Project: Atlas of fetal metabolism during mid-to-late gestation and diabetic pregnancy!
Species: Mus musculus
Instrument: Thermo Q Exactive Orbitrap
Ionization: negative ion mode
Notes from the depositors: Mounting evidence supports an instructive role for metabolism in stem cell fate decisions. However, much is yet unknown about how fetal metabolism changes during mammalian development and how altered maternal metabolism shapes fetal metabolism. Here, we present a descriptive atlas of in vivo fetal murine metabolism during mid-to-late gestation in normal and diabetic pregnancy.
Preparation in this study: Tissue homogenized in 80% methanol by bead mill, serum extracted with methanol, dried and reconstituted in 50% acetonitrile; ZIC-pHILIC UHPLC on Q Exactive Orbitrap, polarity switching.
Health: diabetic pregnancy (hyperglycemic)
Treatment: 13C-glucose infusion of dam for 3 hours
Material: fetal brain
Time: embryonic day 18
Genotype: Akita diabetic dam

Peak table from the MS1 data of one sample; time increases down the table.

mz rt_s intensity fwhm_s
182.9717 568 6.7e4 106
701.9415 568 4.8e4 13
207.0039 568 3.2e4 23
182.9291 568 3.1e4 23
379.0182 568 2.8e4 20
228.9960 568 2.3e4 16
625.9344 571 1.4e5 20
293.9688 571 1.3e5 20
152.9850 571 9.0e4 23
135.0110 571 8.6e4 29
665.2138 571 8.5e4 26
565.9598 571 7.7e4 13
135.0445 571 6.9e4 51
723.9107 571 6.7e4 20
207.0921 571 4.7e4 51
583.9642 571 4.4e4 20
641.9114 571 3.5e4 20
428.0266 571 3.1e4 16
542.9273 571 3.0e4 13
195.9609 571 2.9e4 16
310.9881 571 2.9e4 23
200.9928 571 2.8e4 16
645.9218 571 2.8e4 16
524.9604 571 2.6e4 13
403.0215 571 2.5e4 13
312.4634 571 2.2e4 20
264.9753 571 2.2e4 16
264.4731 575 1.7e5 23
252.4902 575 1.7e5 20
516.9719 575 1.7e5 16
523.0569 575 1.0e5 20
135.0698 575 9.1e4 23
543.9336 575 8.3e4 23
480.9712 575 7.3e4 16
182.9552 575 7.0e4 57
536.0681 575 6.5e4 16
609.0869 575 6.3e4 16
276.9803 575 5.3e4 23
449.0328 575 5.2e4 16
545.9671 575 5.0e4 20
180.5207 575 4.7e4 23
570.9622 575 4.7e4 23
284.9778 575 4.4e4 20
79.9557 575 4.2e4 20
135.0236 575 4.1e4 39
460.0263 575 4.1e4 20
323.0280 575 4.0e4 16
647.9146 575 3.9e4 26
576.9483 575 3.7e4 16
371.9457 575 3.6e4 20
465.4749 575 3.4e4 13
176.0189 575 3.4e4 16
511.0038 575 2.8e4 20
528.4586 575 2.6e4 16
392.9028 575 2.4e4 13
126.4977 575 2.3e4 13
271.9997 578 2.0e5 20
456.0211 578 1.3e5 16
338.9881 578 8.4e4 16
663.0243 578 4.7e4 23
549.9370 578 4.7e4 26
275.0099 578 3.8e4 13
369.9761 578 2.1e4 16
369.9567 578 2.1e4 13
135.0496 578 2.0e4 36
442.9743 578 1.7e4 13
467.0435 581 1.7e5 16
766.0177 581 1.2e5 16
416.9655 581 8.1e4 13
317.0984 581 8.1e4 16
360.0092 581 8.0e4 16
501.0408 581 5.7e4 13
258.9100 581 5.1e4 20
94.9916 581 4.9e4 39
787.9943 581 4.1e4 13
415.0756 581 4.1e4 13
308.9777 581 3.7e4 16
254.9907 581 3.3e4 13
388.9652 581 2.9e4 26
313.0344 581 2.1e4 52
264.0389 585 1.7e5 20
182.9911 585 1.0e5 96
521.0575 585 9.7e4 13
522.0609 585 8.8e4 13
282.0286 585 8.5e4 26
296.0076 585 8.5e4 52
525.0710 585 7.5e4 13
393.0071 585 6.3e4 20
378.9808 585 6.0e4 26
160.9609 585 5.8e4 20
339.0355 585 5.5e4 32
336.9995 585 4.7e4 13
742.0672 585 4.4e4 23
281.0037 585 4.3e4 26
230.9961 585 3.4e4 23
407.0524 585 3.4e4 16
373.0996 585 3.2e4 13
341.1087 585 3.1e4 20
349.0533 585 2.9e4 32
220.9824 585 2.8e4 20
